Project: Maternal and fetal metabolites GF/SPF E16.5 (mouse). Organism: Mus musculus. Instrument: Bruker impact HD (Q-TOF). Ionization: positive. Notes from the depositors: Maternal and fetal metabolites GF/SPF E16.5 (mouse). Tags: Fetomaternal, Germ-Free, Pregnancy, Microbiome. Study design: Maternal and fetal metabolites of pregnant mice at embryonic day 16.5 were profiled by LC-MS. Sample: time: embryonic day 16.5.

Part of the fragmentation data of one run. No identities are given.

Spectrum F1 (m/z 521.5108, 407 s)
136.060 8
212.932 8
237.103 8
269.990 11
275.059 9
276.972 9
312.949 8
327.921 9
328.871 9
346.411 10
360.969 8
367.449 8
377.020 8
385.278 10
395.099 9
411.136 10
413.000 8
428.997 11
434.050 9
442.960 10
446.657 11
451.521 12
453.968 12
464.256 9
466.384 10
469.971 11
470.045 12
492.997 10
498.493 100
507.411 10
507.500 23
507.798 11
508.002 11
508.490 9
510.009 10
512.264 9

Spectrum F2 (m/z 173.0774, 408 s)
82.021 10
110.024 7
125.986 7
130.931 6
131.931 12
132.929 6
132.955 7
133.005 7
133.926 6
140.041 8
148.943 5
149.944 15
149.965 6
150.021 10
158.030 4
166.954 7
168.946 10
169.947 7
173.077 100

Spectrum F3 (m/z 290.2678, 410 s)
86.059 2
113.097 2
122.075 2
140.996 2
154.978 2
163.034 2
165.123 2
187.075 2
203.002 2
203.109 3
210.988 3
212.055 2
217.076 1
226.002 1
229.231 1
242.248 17
243.036 2
243.256 4
254.203 2
254.975 1
257.133 2
257.969 1
263.110 2
263.786 3
265.002 2
267.990 1
268.082 1
268.966 2
271.037 2
271.232 2
272.253 5
273.066 2
273.944 2
288.048 2
288.290 24
290.268 100

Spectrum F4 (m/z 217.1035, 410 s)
95.075 7
97.992 9
98.978 11
98.995 8
120.053 9
122.039 6
133.917 6
135.922 15
139.989 5
140.000 6
148.896 8
150.965 5
151.941 6
158.998 6
165.005 13
175.981 13
177.020 6
190.906 10
192.960 6
193.933 5
193.995 7
194.011 7
203.046 10
217.103 100

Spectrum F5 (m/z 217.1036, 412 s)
115.992 7
128.983 5
131.950 8
135.927 14
136.890 10
151.976 8
158.010 6
165.968 7
173.984 9
174.960 6
175.988 7
191.968 6
192.956 7
217.105 100

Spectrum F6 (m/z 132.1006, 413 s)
86.098 33
90.898 10
104.007 4
110.976 5
118.906 8
122.015 4
132.101 100

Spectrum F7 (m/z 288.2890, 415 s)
85.099 16
88.076 10
98.974 9
106.084 17
113.057 8
117.072 8
118.119 9
144.912 8
145.019 8
150.015 6
173.011 7
177.140 10
193.999 10
211.204 5
216.985 11
218.030 7
222.930 11
223.061 9
227.982 9
232.935 8
244.056 7
244.126 9
245.150 11
247.908 13
263.984 6
265.108 8
268.106 10
270.278 10
285.147 12
288.292 100

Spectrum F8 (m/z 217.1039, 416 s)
98.971 6
125.982 9
131.001 7
131.025 9
133.929 7
133.966 6
134.963 14
142.120 6
151.012 10
151.043 7
159.005 6
170.911 6
174.953 8
176.954 13
176.973 8
177.006 13
177.916 6
178.088 6
179.001 6
181.161 6
186.016 10
194.981 5
196.202 10
196.990 6
209.981 8
211.037 8
217.104 100

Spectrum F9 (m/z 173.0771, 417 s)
76.926 6
90.944 5
91.938 6
112.018 8
126.082 5
130.958 4
131.927 22
131.979 6
132.957 7
132.977 6
137.966 8
146.991 6
149.000 6
149.941 11
150.011 9
153.023 7
161.074 6
173.076 100

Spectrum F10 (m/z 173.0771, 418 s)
90.945 9
119.003 6
130.053 10
131.029 7
131.928 18
132.001 16
133.922 7
134.007 9
137.964 7
140.953 10
142.956 10
146.996 15
149.940 10
150.017 11
151.004 8
151.029 12
152.063 14
155.955 6
156.973 7
159.987 8
165.009 5
173.077 100

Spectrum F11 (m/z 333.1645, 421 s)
122.105 9
127.110 12
135.074 8
150.134 6
154.979 14
164.994 13
166.969 10
186.994 11
187.014 12
192.967 9
253.081 16
267.869 10
275.079 9
279.222 12
285.916 8
288.122 12
290.176 9
293.996 12
300.013 17
315.303 9
327.989 7
333.164 100

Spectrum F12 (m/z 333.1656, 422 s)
88.073 10
129.065 9
150.107 8
154.938 9
176.890 7
186.876 7
186.945 8
193.073 9
195.098 9
227.052 8
239.948 11
244.253 8
251.029 7
252.862 8
267.098 7
271.066 10
274.119 6
274.912 9
275.108 7
278.010 7
289.973 10
290.975 6
292.978 7
293.798 5
299.089 11
307.921 6
311.193 12
331.151 15
333.163 100

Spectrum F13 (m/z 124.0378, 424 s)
84.044 1
99.947 2
113.961 5
124.038 100

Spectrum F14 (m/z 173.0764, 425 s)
84.959 11
86.095 7
110.019 13
121.007 12
131.929 17
132.005 19
132.960 18
144.020 12
149.940 22
149.962 12
150.009 8
150.971 9
154.970 6
155.107 10
167.970 17
173.080 100

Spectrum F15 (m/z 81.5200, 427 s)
76.515 31
79.017 100
80.015 17

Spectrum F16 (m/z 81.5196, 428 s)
77.505 9
79.017 100

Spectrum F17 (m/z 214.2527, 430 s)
110.973 5
118.065 6
118.990 8
131.925 5
132.957 6
136.989 6
142.951 10
149.002 7
150.979 8
154.046 8
159.944 6
172.959 5
173.963 25
186.130 6
191.972 5
197.086 4
209.991 6
214.249 100

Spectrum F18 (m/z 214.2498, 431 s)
83.021 11
84.958 9
130.086 9
130.999 12
131.063 9
131.929 21
132.959 12
133.936 10
147.081 21
148.978 17
149.961 10
150.979 10
151.927 11
155.081 8
159.004 7
167.972 12
172.014 9
173.958 24
173.981 9
191.956 17
192.005 12
192.894 6
193.098 9
198.026 12
201.066 9
202.956 9
214.251 100

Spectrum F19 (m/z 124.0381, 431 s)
78.030 2
79.051 2
106.026 2
120.105 2
122.081 2
124.038 100

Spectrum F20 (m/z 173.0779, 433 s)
128.144 12
130.987 8
131.925 21
131.998 9
132.888 6
132.958 7
133.925 6
134.978 7
147.038 7
149.960 8
150.011 13
155.020 6
165.007 8
167.992 10
173.077 100

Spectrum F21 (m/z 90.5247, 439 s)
77.031 17
77.997 41
82.996 32
83.997 20
84.994 12
87.002 100
88.006 33
88.023 46

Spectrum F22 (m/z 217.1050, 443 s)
113.060 6
129.101 8
130.993 4
133.927 23
134.923 9
135.922 6
140.001 6
151.937 7
159.006 6
173.977 7
175.955 3
177.012 4
185.100 9
194.982 8
217.101 100

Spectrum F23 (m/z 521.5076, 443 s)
117.068 11
173.010 11
173.132 11
221.077 11
231.969 15
248.919 11
249.004 10
271.183 12
272.909 12
276.970 14
295.064 10
311.023 15
314.946 16
327.077 13
334.830 14
376.463 12
392.994 12
400.471 13
404.486 12
404.932 11
404.972 13
413.200 16
426.204 14
451.961 11
462.718 15
472.011 12
487.693 15
496.014 11
498.496 100
498.970 12
498.997 17
503.222 15
507.504 13
509.993 24
514.926 14
519.948 11

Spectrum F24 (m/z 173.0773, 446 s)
87.040 5
114.970 9
128.052 7
131.932 18
132.000 12
132.929 8
133.932 13
135.075 4
141.978 8
142.950 9
142.986 8
149.937 5
149.974 6
150.013 17
150.939 5
153.958 6
155.970 22
156.101 7
159.975 10
167.009 7
173.079 100

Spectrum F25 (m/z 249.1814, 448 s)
82.944 5
98.971 8
123.115 5
145.059 7
145.982 7
158.045 9
163.957 9
165.144 7
171.079 8
176.935 9
180.913 9
184.826 10
184.994 5
189.047 10
194.061 11
197.004 7
204.153 6
207.049 4
211.110 14
214.168 8
217.935 10
227.079 8
227.934 5
228.131 11
230.132 5
237.004 9
245.100 15
245.938 9
249.181 100

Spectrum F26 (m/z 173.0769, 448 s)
90.947 12
92.903 8
108.956 11
127.120 14
129.986 11
131.079 22
131.926 36
133.930 5
149.937 13
149.963 8
152.961 8
156.976 10
160.988 10
173.077 100

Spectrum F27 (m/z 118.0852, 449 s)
76.932 6
104.017 8
104.935 6
118.086 100

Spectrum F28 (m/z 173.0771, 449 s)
84.966 6
124.957 6
129.991 9
131.077 5
131.908 7
131.930 13
132.001 7
133.928 7
142.954 9
149.942 20
150.016 16
150.945 9
152.092 11
168.977 10
170.123 6
173.077 100

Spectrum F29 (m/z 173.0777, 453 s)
85.063 13
90.946 10
100.912 11
119.959 8
125.964 33
131.927 18
132.001 7
132.926 7
132.953 18
153.957 7
154.929 4
155.141 7
173.078 100

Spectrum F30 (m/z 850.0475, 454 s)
83.031 5
175.988 7
192.991 5
262.112 5
270.916 6
299.134 6
320.013 5
326.057 6
360.107 6
373.391 6
406.962 6
412.926 7
417.000 5
437.194 11
459.984 6
460.780 5
474.072 6
488.981 11
492.813 7
496.534 7
533.469 7
563.972 6
592.025 8
652.296 7
652.571 7
675.972 9
679.632 6
681.371 6
697.019 7
716.043 6
731.234 9
807.999 100
809.019 13
831.047 6
844.968 8
850.059 25

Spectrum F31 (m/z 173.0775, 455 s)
128.046 6
130.928 9
131.923 16
131.969 7
131.999 14
137.957 9
146.973 7
149.937 7
149.957 16
151.939 9
159.078 9
166.983 7
173.077 100

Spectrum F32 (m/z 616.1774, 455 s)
80.948 6
187.005 6
192.955 4
274.053 4
309.251 4
324.821 4
422.843 4
425.781 4
433.018 4
440.191 7
458.299 5
481.136 6
485.151 5
498.157 17
499.144 5
510.986 4
514.175 5
516.935 8
517.781 5
521.107 3
522.902 4
523.080 4
525.132 5
555.167 8
557.113 5
557.164 30
558.167 9
559.166 5
560.098 5
564.900 3
570.947 4
577.088 4
583.504 5
599.895 3
614.165 9
616.175 100

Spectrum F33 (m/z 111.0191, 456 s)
78.001 42
78.998 13
83.996 11
87.004 100
88.005 45
89.055 13
95.986 15
96.007 36
97.007 38
97.997 9
99.012 43
100.013 19
106.013 14
109.019 21

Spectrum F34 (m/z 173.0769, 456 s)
90.898 4
90.944 7
113.961 7
131.909 7
131.932 33
132.004 20
132.957 6
133.933 9
144.983 8
149.938 16
151.945 11
167.971 11
170.004 10
173.076 100

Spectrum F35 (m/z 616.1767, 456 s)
161.118 3
183.148 4
204.062 4
210.839 3
248.960 3
249.965 3
254.144 5
264.270 3
267.912 4
284.942 3
297.244 4
298.966 5
318.291 3
343.018 3
365.091 4
485.891 4
497.142 4
498.149 14
499.140 13
515.776 4
522.014 3
544.031 5
545.013 6
554.265 4
555.172 5
556.175 4
557.161 40
558.179 13
568.109 4
571.927 3
582.806 3
591.324 4
592.651 3
598.732 4
614.172 6
616.176 100

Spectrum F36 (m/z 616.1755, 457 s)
142.964 3
175.982 3
195.914 3
242.850 2
263.944 3
278.098 4
356.834 3
371.746 3
434.982 4
453.387 3
453.468 3
465.451 4
470.192 2
474.855 2
481.952 3
483.125 4
484.377 4
485.430 2
497.148 3
498.147 19
499.162 4
504.407 4
515.008 3
518.063 3
522.458 2
529.380 3
536.668 3
544.425 3
557.163 51
558.153 4
571.013 3
584.533 4
596.477 3
612.961 3
614.180 6
616.176 100

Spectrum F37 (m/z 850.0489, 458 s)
145.007 7
188.910 5
271.207 6
287.007 10
304.099 6
320.929 6
332.201 6
339.932 6
346.866 6
395.799 7
401.961 6
426.036 6
428.918 6
437.212 6
469.265 8
470.251 6
476.195 6
495.197 7
554.300 6
565.406 7
655.982 8
676.986 8
705.903 8
706.922 6
712.617 7
720.045 6
738.460 6
752.639 6
756.434 8
788.396 6
790.888 6
791.232 6
807.764 6
808.000 100
809.005 34
850.047 36

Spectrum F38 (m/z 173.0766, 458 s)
116.930 8
121.011 7
127.052 10
131.926 9
131.971 15
137.961 6
140.945 4
149.940 17
150.012 14
154.953 6
160.994 8
173.077 100

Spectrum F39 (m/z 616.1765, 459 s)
124.118 3
165.019 4
200.055 4
275.041 3
304.920 4
322.981 4
337.103 3
349.921 3
372.897 3
373.751 4
449.862 3
450.913 4
456.865 4
484.140 4
485.125 4
486.142 3
486.819 3
498.152 17
499.149 11
513.207 4
517.942 4
518.713 5
555.066 3
555.163 6
556.940 3
557.164 42
558.169 17
559.119 3
562.263 3
568.635 4
575.487 4
587.381 5
594.739 4
609.995 3
614.185 12
616.176 100

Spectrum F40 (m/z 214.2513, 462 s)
90.903 5
97.100 7
120.046 6
125.984 9
131.929 38
131.951 4
132.958 13
133.928 22
139.997 5
143.019 12
143.994 9
149.939 6
149.957 10
154.018 8
155.943 8
160.052 10
172.065 9
174.901 7
174.952 5
191.974 19
196.091 9
196.974 6
198.172 5
209.978 17
214.250 100
